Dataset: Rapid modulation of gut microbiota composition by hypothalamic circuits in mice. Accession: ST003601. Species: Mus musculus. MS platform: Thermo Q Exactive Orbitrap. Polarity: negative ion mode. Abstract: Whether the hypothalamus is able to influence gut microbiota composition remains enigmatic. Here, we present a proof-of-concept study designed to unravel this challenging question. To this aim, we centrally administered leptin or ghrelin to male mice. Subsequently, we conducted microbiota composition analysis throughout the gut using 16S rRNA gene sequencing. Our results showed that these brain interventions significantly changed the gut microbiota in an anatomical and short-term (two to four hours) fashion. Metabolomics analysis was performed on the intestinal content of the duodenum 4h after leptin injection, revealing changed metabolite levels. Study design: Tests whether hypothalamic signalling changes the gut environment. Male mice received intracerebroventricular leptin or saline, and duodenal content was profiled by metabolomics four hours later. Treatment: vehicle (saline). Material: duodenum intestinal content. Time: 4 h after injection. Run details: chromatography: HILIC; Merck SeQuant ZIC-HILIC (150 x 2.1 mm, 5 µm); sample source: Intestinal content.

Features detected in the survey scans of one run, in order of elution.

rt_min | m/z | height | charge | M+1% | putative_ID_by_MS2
2.81 | 257.0779 | 1.8e6 | 1 | 12 |
2.81 | 261.0071 | 1.3e6 | 1 | 9 |
2.81 | 190.0729 | 1.2e6 | - | - |
2.81 | 164.0131 | 1.1e6 | - | - |
2.87 | 160.0448 | 2.9e7 | - | - |
2.87 | 481.2075 | 4.5e6 | 1 | 26 | C24H33O10-
2.87 | 119.0362 | 1.4e6 | - | - |
2.87 | 162.0406 | 1.2e6 | - | - |
2.92 | 245.0126 | 1.4e7 | 1 | 8 |
2.92 | 164.0519 | 2.5e6 | 1 | 4 |
2.98 | 159.0309 | 2.8e6 | - | - |
3.03 | 110.9770 | 4.5e7 | 1 | 1 |
3.03 | 206.0464 | 4.0e7 | 1 | 10 |
3.03 | 333.9582 | 9.0e6 | - | - |
3.03 | 318.0289 | 8.4e6 | - | - |
3.03 | 242.0227 | 4.4e6 | 1 | 11 |
3.03 | 269.0411 | 2.4e6 | 1 | 12 | C10H9N2O7-
3.03 | 90.0284 | 1.6e6 | - | - |
3.03 | 162.0571 | 1.4e6 | - | - |
3.09 | 126.9063 | 8.1e7 | - | - |
3.09 | 172.9113 | 1.6e6 | - | - |
3.25 | 196.9769 | 1.9e7 | 1 | 5 |
3.30 | 512.2692 | 2.0e8 | 1 | 30 | C26H42NO7S-
3.30 | 61.9882 | 1.9e7 | - | - |
3.30 | 245.0126 | 1.3e7 | 1 | 7 |
3.30 | 103.0047 | 8.3e6 | 1 | 3 |
3.30 | 510.2528 | 6.5e6 | 1 | 32 |
3.30 | 333.0076 | 3.5e6 | - | - |
3.30 | 246.9919 | 3.1e6 | 1 | 8 |
3.30 | 216.9817 | 3.0e6 | - | - |
3.30 | 86.0001 | 1.4e6 | - | - |
3.30 | 528.2625 | 1.4e6 | - | - |
3.30 | 261.0072 | 1.2e6 | - | - |
3.35 | 498.2899 | 1.7e8 | 1 | 29 |
3.35 | 496.2741 | 7.4e7 | 1 | 29 |
3.35 | 189.0413 | 9.4e6 | 1 | 8 |
3.35 | 119.0362 | 9.2e6 | 1 | 4 |
3.35 | 514.2834 | 8.8e6 | - | - |
3.35 | 80.9752 | 4.0e6 | - | - |
3.35 | 126.9372 | 3.6e6 | 1 | 2 |
3.35 | 194.0465 | 3.4e6 | - | - | 4-Hydroxyhippuric acid, C9H9NO4 [M-H]-
3.35 | 381.1016 | 3.2e6 | 1 | 16 |
3.35 | 128.0366 | 3.2e6 | - | - |
3.35 | 245.9843 | 3.1e6 | - | - |
3.35 | 275.0229 | 3.0e6 | - | - | Dihydro-ferulic acid sulfate, C10H12O7S [M-H]-
3.35 | 154.9997 | 2.6e6 | - | - |
3.35 | 365.0704 | 1.9e6 | 1 | 19 |
3.35 | 82.9723 | 1.7e6 | - | - |
3.35 | 494.2582 | 1.6e6 | 1 | 29 |
3.35 | 214.0185 | 1.5e6 | - | - |
3.35 | 531.2989 | 1.4e6 | 1 | 31 |
3.35 | 545.2779 | 1.3e6 | - | - |
3.35 | 218.9657 | 1.1e6 | - | - |
3.41 | 226.9969 | 1.9e6 | 1 | 6 |
3.46 | 687.3560 | 1.3e6 | 1 | 34 |
3.52 | 188.0573 | 3.7e7 | 1 | 7 |
3.52 | 89.0250 | 2.5e7 | - | - |
3.52 | 195.0517 | 1.4e7 | 1 | 6 |
3.52 | 146.0470 | 1.1e7 | 1 | 6 |
3.52 | 185.0230 | 8.4e6 | 1 | 5 |
3.52 | 239.0775 | 1.9e6 | 1 | 8 |
3.57 | 91.0043 | 7.8e7 | - | - |
3.57 | 149.0466 | 5.1e6 | 1 | 5 |
3.57 | 212.0418 | 4.7e6 | 1 | 6 |
3.57 | 209.0421 | 1.5e6 | - | - |
3.62 | 147.0309 | 2.1e6 | - | - |
3.68 | 146.0293 | 9.5e6 | - | - |
3.68 | 132.8691 | 1.4e6 | - | - |
3.68 | 254.0153 | 1.3e6 | 1 | 7 |
3.73 | 131.0474 | 1.2e6 | - | - |
4.12 | 512.2688 | 2.5e7 | 1 | 28 | C26H42NO7S-
4.12 | 61.9882 | 2.1e6 | - | - |
4.23 | 105.0204 | 1.8e7 | 1 | 5 |
4.23 | 128.0366 | 1.9e6 | - | - |
4.23 | 212.0029 | 1.6e6 | 1 | 9 |
4.23 | 515.2679 | 1.1e6 | 1 | 26 |
4.28 | 147.0311 | 9.1e6 | 1 | 6 |
4.33 | 211.0465 | 1.3e6 | 1 | 7 |
4.33 | 86.0001 | 1.3e6 | - | - |
4.33 | 217.0834 | 1.1e6 | 1 | 11 |
4.39 | 105.0205 | 2.6e7 | 1 | 3 |
4.39 | 312.0949 | 9.5e6 | 1 | 11 |
4.39 | 61.9883 | 3.8e6 | - | - |
4.39 | 302.0661 | 1.2e6 | 1 | 11 |
4.39 | 134.0485 | 1.1e6 | 1 | 4 |
4.39 | 372.1162 | 1.1e6 | 1 | 16 | C13H18N5O8-
4.44 | 254.9817 | 1.7e7 | 1 | 6 | C6H7O9S-
4.44 | 175.0257 | 1.0e6 | - | - |
4.50 | 174.0417 | 1.0e7 | 1 | 6 |
4.50 | 279.9953 | 2.4e6 | 1 | 7 |
4.55 | 135.0325 | 1.2e8 | 1 | 6 |
4.55 | 181.0377 | 3.6e6 | 1 | 5 |
4.55 | 136.0295 | 1.7e6 | 1 | 6 |
4.55 | 92.0079 | 1.6e6 | - | - |
4.60 | 747.5188 | 2.1e6 | 1 | 46 | PG 34:1, C40H77O10P [M-H]-
4.60 | 241.0582 | 1.2e6 | 1 | 8 |
4.60 | 171.0089 | 1.1e6 | - | - |
4.66 | 255.0721 | 1.8e6 | 1 | 9 |
4.71 | 89.0250 | 1.4e7 | - | - |
4.71 | 212.0418 | 1.5e6 | - | - |
4.71 | 131.0362 | 1.0e6 | 1 | 6 |
4.76 | 61.9883 | 5.0e6 | - | - |
4.87 | 187.0732 | 5.3e6 | 1 | 7 |
4.87 | 126.9372 | 1.6e6 | - | - |
4.87 | 86.0001 | 1.3e6 | - | - |
4.93 | 228.9944 | 3.0e7 | - | - | C4H3F6O4-
4.93 | 185.0230 | 1.4e7 | 1 | 5 |
4.93 | 195.0517 | 1.1e7 | 1 | 7 |
4.93 | 226.9969 | 8.7e6 | 1 | 5 |
4.93 | 61.9883 | 6.6e6 | - | - |
4.93 | 149.0466 | 3.9e6 | 1 | 5 |
4.93 | 163.0623 | 1.9e6 | 1 | 7 |
4.93 | 254.0153 | 1.7e6 | 1 | 6 |
4.93 | 132.8691 | 1.3e6 | - | - |
4.93 | 245.1142 | 1.1e6 | 1 | 11 |
4.98 | 91.0043 | 7.8e7 | - | - |
5.04 | 173.0100 | 1.5e7 | 1 | 6 |
5.04 | 279.0389 | 1.2e7 | 1 | 9 |
5.04 | 306.0578 | 6.1e6 | 1 | 9 |
5.04 | 129.0207 | 3.2e6 | 1 | 5 |
5.04 | 349.0890 | 2.4e6 | 1 | 14 |
5.04 | 758.3574 | 2.3e6 | 1 | 40 |
5.09 | 289.0677 | 1.8e7 | 1 | 10 |
5.09 | 243.0623 | 1.1e7 | 1 | 9 |
5.09 | 395.0959 | 3.7e6 | 1 | 17 |
5.09 | 257.0527 | 1.6e6 | 1 | 10 |
5.09 | 183.9927 | 1.5e6 | - | - |
5.15 | 151.0273 | 1.3e8 | 1 | 5 |
5.15 | 89.0251 | 9.5e6 | - | - |
5.15 | 303.0595 | 4.2e6 | 1 | 11 |
5.15 | 666.3186 | 4.0e6 | 1 | 40 |
5.15 | 377.0839 | 3.7e6 | 1 | 13 |
5.15 | 152.0243 | 1.8e6 | 1 | 6 |
5.20 | 285.0475 | 1.4e6 | - | - |
5.26 | 133.0155 | 1.4e8 | 1 | 5 |
5.26 | 115.0050 | 3.5e6 | 1 | 4 |
5.31 | 128.0366 | 1.2e6 | - | - |
5.31 | 133.0208 | 1.1e6 | - | - |
5.37 | 91.0044 | 7.4e7 | - | - |
5.37 | 61.9883 | 1.1e6 | - | - |
5.53 | 89.0250 | 8.1e6 | - | - |
5.58 | 91.0043 | 7.4e7 | - | - |
5.80 | 514.2850 | 1.3e8 | 1 | 30 |
5.91 | 512.2690 | 5.1e7 | 1 | 30 | C26H42NO7S-
5.91 | 500.2683 | 1.9e6 | - | - |
5.91 | 286.0026 | 1.7e6 | - | - |
6.02 | 510.2525 | 1.6e6 | 1 | 27 |
6.07 | 133.0155 | 1.2e8 | 1 | 5 |
6.07 | 487.2366 | 7.8e6 | 1 | 25 |
6.07 | 115.0049 | 3.3e6 | 1 | 4 |
6.07 | 61.9883 | 2.2e6 | - | - |
6.07 | 128.0366 | 1.3e6 | - | - |
6.13 | 89.0250 | 1.0e7 | - | - |
6.13 | 105.0204 | 3.2e6 | - | - |
6.13 | 226.9968 | 1.4e6 | 1 | 6 |
6.13 | 175.0257 | 1.2e6 | 1 | 10 |
6.18 | 91.0043 | 9.8e7 | 1 | 0 |
6.18 | 203.0680 | 1.8e6 | 1 | 9 |
6.23 | 209.0673 | 6.9e6 | 1 | 7 |
6.23 | 417.1193 | 1.3e6 | - | - |
6.29 | 89.0250 | 8.5e6 | - | - |
6.46 | 516.2802 | 3.7e6 | 1 | 37 |
6.51 | 91.0043 | 8.7e7 | - | - |
6.51 | 515.2878 | 4.5e7 | 1 | 11 |
6.51 | 514.3247 | 1.1e6 | - | - |
6.62 | 766.5414 | 1.6e6 | 1 | 48 |
6.62 | 128.0366 | 1.2e6 | - | - |
6.68 | 447.0931 | 1.0e6 | - | - |
6.79 | 91.0043 | 9.3e7 | - | - |
6.79 | 742.5400 | 1.7e6 | 1 | 46 |
6.90 | 514.2849 | 3.3e8 | 1 | 30 |
6.90 | 128.5744 | 1.4e6 | - | - |
6.90 | 61.9882 | 1.2e6 | - | - |
6.95 | 512.2680 | 1.8e6 | 1 | 32 | C26H42NO7S-
7.01 | 228.0102 | 1.7e6 | - | - |
7.01 | 706.3136 | 1.4e6 | 1 | 33 |
7.06 | 180.9821 | 1.8e6 | - | - |
7.06 | 287.0076 | 1.2e6 | - | - |
7.12 | 228.9943 | 2.7e7 | 1 | 5 | C4H3F6O4-
7.12 | 226.9969 | 2.2e7 | 1 | 6 |
7.12 | 254.0154 | 2.0e7 | 1 | 6 |
7.12 | 89.0251 | 1.2e7 | - | - |
7.12 | 237.0255 | 1.1e7 | 1 | 8 |
7.12 | 173.0100 | 9.7e6 | 1 | 7 |
7.12 | 99.0097 | 5.8e6 | 1 | 5 |
7.12 | 129.0207 | 5.2e6 | 1 | 5 |
7.12 | 219.0150 | 4.0e6 | 1 | 7 |
7.12 | 325.0412 | 3.9e6 | 1 | 10 |
7.12 | 142.9997 | 3.1e6 | 1 | 6 |
7.12 | 111.0101 | 3.0e6 | 1 | 4 |
7.12 | 112.9892 | 1.8e6 | 1 | 5 |
7.12 | 85.0300 | 1.3e6 | 1 | 8 |
7.12 | 145.0153 | 1.3e6 | - | - |
7.12 | 236.0050 | 1.2e6 | 1 | 9 |
7.17 | 166.0189 | 8.5e6 | - | - |
7.17 | 191.0205 | 2.7e6 | 1 | 5 |
7.17 | 281.0512 | 2.7e6 | 1 | 9 |
7.17 | 358.0449 | 2.2e6 | - | - |
7.17 | 134.0191 | 1.4e6 | - | - |
7.17 | 305.0124 | 1.2e6 | 1 | 11 |
7.28 | 270.9458 | 4.1e7 | 1 | 6 |
7.28 | 115.0049 | 5.2e6 | 1 | 4 |
7.28 | 128.0366 | 3.7e6 | - | - |
7.28 | 195.0517 | 3.4e6 | 1 | 7 |
7.28 | 105.0204 | 3.4e6 | 1 | 5 |
7.28 | 256.9489 | 3.1e6 | - | - |
7.28 | 254.9510 | 3.0e6 | - | - |
7.28 | 126.9236 | 1.4e6 | - | - |
7.28 | 146.0292 | 1.3e6 | - | - |
7.28 | 124.9256 | 1.3e6 | - | - |
7.28 | 149.0465 | 1.3e6 | - | - |
7.28 | 111.0213 | 1.2e6 | - | - |
7.34 | 117.0207 | 1.9e7 | 1 | 5 |
7.34 | 151.0622 | 2.3e6 | - | - |
7.34 | 197.0673 | 2.3e6 | - | - |
7.39 | 267.0735 | 1.2e8 | 1 | 11 |
7.39 | 133.0155 | 5.1e7 | 1 | 4 |
7.39 | 313.0788 | 4.4e6 | 1 | 11 | C11H13N4O7-
7.39 | 268.0703 | 1.3e6 | - | - |
7.39 | 330.0691 | 1.2e6 | - | - |
7.45 | 91.0043 | 1.4e8 | - | - |
7.45 | 495.1185 | 1.5e6 | 1 | 24 |
7.50 | 89.0250 | 1.3e7 | - | - |
7.50 | 553.1009 | 6.2e6 | 1 | 27 |
7.50 | 183.0339 | 4.0e6 | - | - |
7.50 | 348.0872 | 3.3e6 | 1 | 13 |
7.50 | 266.0878 | 1.5e6 | 1 | 18 | C9H16NO8-
7.50 | 375.0605 | 1.4e6 | - | - |
7.50 | 126.9372 | 1.4e6 | 1 | 4 |
7.56 | 61.9883 | 4.5e6 | - | - |
7.56 | 225.0079 | 2.2e6 | 1 | 6 |
7.56 | 132.8691 | 1.5e6 | - | - |
7.61 | 124.9927 | 4.0e7 | 1 | 2 |
7.61 | 317.0186 | 9.8e6 | - | - |
7.61 | 301.0235 | 6.3e6 | - | - |
7.61 | 464.3147 | 3.3e6 | - | - |
7.61 | 500.2778 | 3.1e6 | - | - |
7.61 | 128.0366 | 2.3e6 | - | - |
7.61 | 152.0034 | 1.5e6 | - | - |
7.67 | 91.0018 | 1.1e6 | - | - |
7.67 | 595.2888 | 1.0e6 | - | - |
7.72 | 175.0257 | 1.5e8 | - | - | C6H7O6-
7.78 | 480.3090 | 1.0e7 | 1 | 24 |
7.78 | 478.2937 | 3.0e6 | 1 | 25 | LPE 18:1, C23H46NO7P [M-H]-
7.78 | 175.0161 | 1.8e6 | - | - |
7.83 | 351.0574 | 9.3e7 | 1 | 13 | C12H15O12-
7.83 | 176.0290 | 4.4e7 | 1 | 17 |
7.83 | 309.0463 | 1.2e7 | 1 | 11 |
7.83 | 238.0207 | 1.0e7 | 1 | 6 |
7.83 | 115.0050 | 5.5e6 | - | - |
7.83 | 175.0179 | 4.7e6 | - | - |
7.83 | 175.0337 | 3.5e6 | - | - |
7.83 | 628.3117 | 2.8e6 | - | - |
7.83 | 175.0319 | 2.4e6 | - | - |
7.83 | 289.0175 | 1.7e6 | 1 | 10 |
7.83 | 175.0360 | 1.2e6 | - | - |
7.83 | 175.0136 | 1.2e6 | - | - |
7.88 | 452.2780 | 8.1e6 | 1 | 23 | LPE 16:0, C21H44NO7P [M-H]-
7.88 | 211.0021 | 3.2e6 | 1 | 8 |
7.93 | 91.0044 | 1.5e8 | - | - |
7.93 | 226.9969 | 3.5e6 | - | - |
7.93 | 254.0154 | 3.3e6 | - | - |
7.99 | 301.0234 | 8.2e6 | - | - |
7.99 | 105.0205 | 2.0e6 | - | - |
8.04 | 288.6192 | 3.2e6 | 2 | 31 |
8.04 | 317.0184 | 2.1e6 | - | - |
8.04 | 266.0879 | 1.6e6 | - | - |
8.10 | 124.9927 | 3.3e7 | 1 | 2 |
8.15 | 382.1006 | 5.3e6 | 1 | 15 | C14H16N5O8-
8.15 | 826.5619 | 3.1e6 | 1 | 51 |
8.15 | 854.5951 | 1.1e6 | 1 | 53 |
8.27 | 179.0570 | 2.1e6 | 1 | 7 |
8.27 | 300.1929 | 1.7e6 | 1 | 14 |
8.27 | 225.0621 | 1.7e6 | 1 | 9 |
8.27 | 627.3742 | 1.3e6 | - | - |
8.32 | 164.0727 | 1.0e7 | 1 | 10 |
8.32 | 802.5629 | 4.4e6 | 1 | 46 | PC 34:2, C42H80NO8P [M+HCOO]-
8.32 | 174.0998 | 1.0e6 | - | - |
8.37 | 830.5928 | 1.7e6 | 1 | 50 | PC 36:2, C44H84NO8P [M+HCOO]-
8.43 | 330.2034 | 2.1e6 | 1 | 13 |
8.48 | 91.0044 | 1.4e8 | - | - |
8.48 | 295.6089 | 1.5e6 | 2 | 31 |
8.53 | 194.1042 | 6.8e7 | 1 | 7 |
8.53 | 130.0886 | 4.5e6 | 1 | 6 |
8.59 | 266.0878 | 2.3e6 | 1 | 9 |
8.64 | 112.9870 | 5.5e6 | - | - |
8.64 | 105.0205 | 1.9e6 | - | - |
8.64 | 364.1878 | 1.8e6 | - | - |
8.69 | 91.0044 | 1.4e8 | 1 | 2 |
8.69 | 182.9895 | 2.3e7 | 1 | 3 |
8.69 | 201.1252 | 3.6e6 | - | - |
8.75 | 235.0727 | 1.6e6 | - | - |
8.75 | 230.0170 | 1.3e6 | - | - |
8.80 | 91.0044 | 1.4e8 | 1 | 2 |
8.80 | 167.0221 | 6.7e7 | 1 | 5 |
8.80 | 747.5668 | 5.0e6 | 1 | 47 |
8.80 | 80.9752 | 4.8e6 | - | - |
8.80 | 202.9985 | 2.4e6 | - | - |
8.85 | 228.9944 | 1.5e7 | 1 | 4 |
8.85 | 195.8116 | 6.8e6 | - | - |
8.85 | 199.8057 | 3.8e6 | - | - |
8.85 | 414.2357 | 2.5e6 | - | - | C18H32N5O6-
8.85 | 737.5381 | 1.5e6 | 1 | 41 |
8.85 | 450.2122 | 1.4e6 | - | - | C18H33ClN5O6-
8.91 | 133.0156 | 4.1e7 | - | - |
8.91 | 217.0490 | 1.4e7 | 1 | 6 |
8.91 | 226.9970 | 1.0e7 | 1 | 6 |
8.91 | 175.0258 | 1.0e7 | 1 | 6 | C6H7O6-
8.91 | 357.0893 | 4.5e6 | 1 | 10 |
8.91 | 282.0842 | 3.0e6 | - | - |
8.91 | 255.8222 | 1.3e6 | - | - |
8.91 | 257.8192 | 1.2e6 | - | - |
8.91 | 135.0312 | 1.2e6 | - | - |
8.96 | 256.0595 | 2.4e7 | 1 | 9 |
8.96 | 554.3027 | 4.1e6 | 1 | 28 |
8.96 | 564.3313 | 2.3e6 | 1 | 27 | LPC 18:2, C26H50NO7P [M+HCOO]-
8.96 | 70.9461 | 1.6e6 | - | - |
8.96 | 231.1353 | 1.4e6 | - | - |
9.02 | 558.3344 | 1.5e7 | 1 | 29 |
9.02 | 568.3628 | 8.3e6 | - | - | LPC 18:0, C26H54NO7P [M+HCOO]-
9.02 | 556.3187 | 1.8e6 | 1 | 27 |
9.02 | 128.0366 | 1.8e6 | - | - |
9.07 | 530.3018 | 2.6e7 | 1 | 26 |
9.07 | 82.9723 | 1.5e7 | - | - |
9.07 | 540.3300 | 1.4e7 | 1 | 26 | LPC 16:0, C24H50NO7P [M+HCOO]-
9.07 | 265.1192 | 1.2e6 | - | - |
9.13 | 296.6171 | 3.1e7 | 2 | 31 |
9.13 | 594.2412 | 7.4e6 | 1 | 31 |
9.13 | 148.0450 | 2.8e6 | - | - |
9.13 | 297.6144 | 2.2e6 | 2 | 25 |
9.13 | 184.0212 | 2.1e6 | - | - |
9.13 | 173.0100 | 1.2e6 | - | - |
9.18 | 197.8087 | 2.3e7 | 1 | 2 |
9.18 | 160.8432 | 2.2e7 | 1 | 2 |
9.18 | 195.8117 | 1.8e7 | - | - |
9.18 | 217.0488 | 8.5e6 | - | - |
9.18 | 164.8371 | 6.5e6 | 1 | 3 |
9.18 | 245.0434 | 5.4e6 | 1 | 7 |
9.18 | 255.8221 | 4.5e6 | - | - |
9.18 | 257.8191 | 4.4e6 | - | - |
9.18 | 219.0459 | 2.5e6 | - | - |
9.18 | 201.8027 | 2.1e6 | - | - |
9.18 | 259.8159 | 1.4e6 | - | - |
9.18 | 158.8478 | 1.2e6 | - | - |
9.18 | 263.0212 | 1.1e6 | - | - |
9.18 | 193.8163 | 1.1e6 | - | - |
9.23 | 70.9461 | 5.6e6 | - | - |
9.23 | 140.9771 | 3.9e6 | - | - |
9.28 | 215.0336 | 7.6e7 | 1 | 7 |
9.28 | 142.9741 | 4.7e6 | - | - |
9.34 | 80.9752 | 8.2e7 | - | - |
9.34 | 89.9704 | 2.6e6 | - | - |
9.34 | 225.0621 | 2.3e6 | 1 | 8 |
9.34 | 179.0571 | 1.5e6 | - | - |
9.34 | 187.1096 | 1.2e6 | 1 | 11 |
9.39 | 80.9754 | 8.3e7 | 1 | 1 |
9.39 | 193.9798 | 3.5e6 | - | - |
9.39 | 125.9476 | 1.4e6 | - | - |
9.45 | 70.9462 | 7.4e6 | - | - |
9.45 | 140.9771 | 5.6e6 | - | - |
9.45 | 72.9433 | 5.3e6 | - | - |
9.45 | 195.9769 | 4.6e6 | - | - |
9.45 | 87.9732 | 4.1e6 | - | - |
9.45 | 197.9739 | 2.3e6 | - | - |
9.45 | 144.9711 | 1.8e6 | - | - |
9.45 | 123.9506 | 1.4e6 | - | - |
9.50 | 80.9753 | 1.0e8 | 1 | 1 |
9.50 | 199.0384 | 1.7e6 | - | - |
9.55 | 289.0693 | 5.3e6 | - | - |
9.55 | 208.9352 | 5.0e6 | - | - |
9.55 | 80.9657 | 4.3e6 | - | - |
9.55 | 61.9883 | 4.3e6 | - | - |
9.55 | 152.0495 | 2.1e6 | - | - |
9.55 | 210.9322 | 2.1e6 | - | - |
9.61 | 105.0205 | 2.2e6 | - | - |
9.61 | 173.0100 | 1.5e6 | 1 | 8 |
9.66 | 133.0156 | 8.7e7 | 1 | 4 | C4H5O5-
9.66 | 226.9969 | 1.0e7 | 1 | 6 |
9.66 | 175.0257 | 6.9e6 | 1 | 7 | C6H7O6-
9.66 | 112.9870 | 4.7e6 | - | - |
9.66 | 115.0050 | 3.2e6 | 1 | 4 |
9.66 | 126.9372 | 1.1e6 | - | - |
9.71 | 162.8403 | 3.1e7 | 1 | 2 |
9.71 | 305.0180 | 2.5e6 | - | - |
9.71 | 150.0241 | 1.4e6 | - | - |
9.76 | 160.8432 | 3.2e7 | - | - |
9.76 | 197.8087 | 8.0e6 | - | - |
9.76 | 117.0207 | 8.0e6 | 1 | 5 |
9.76 | 195.8116 | 6.0e6 | 1 | 3 |
9.76 | 218.9657 | 4.7e6 | 1 | 4 |
9.76 | 199.8057 | 3.7e6 | - | - |
9.76 | 255.8222 | 3.3e6 | - | - |
9.76 | 257.8192 | 3.0e6 | - | - |
9.76 | 105.0205 | 2.5e6 | 1 | 4 |
9.76 | 217.1198 | 2.4e6 | - | - |
9.76 | 251.1037 | 2.2e6 | 1 | 15 |
9.76 | 158.8478 | 1.9e6 | - | - |
9.76 | 259.8159 | 1.1e6 | - | - |
9.82 | 128.0367 | 4.0e6 | - | - |
9.87 | 215.0335 | 6.0e7 | 1 | 6 |
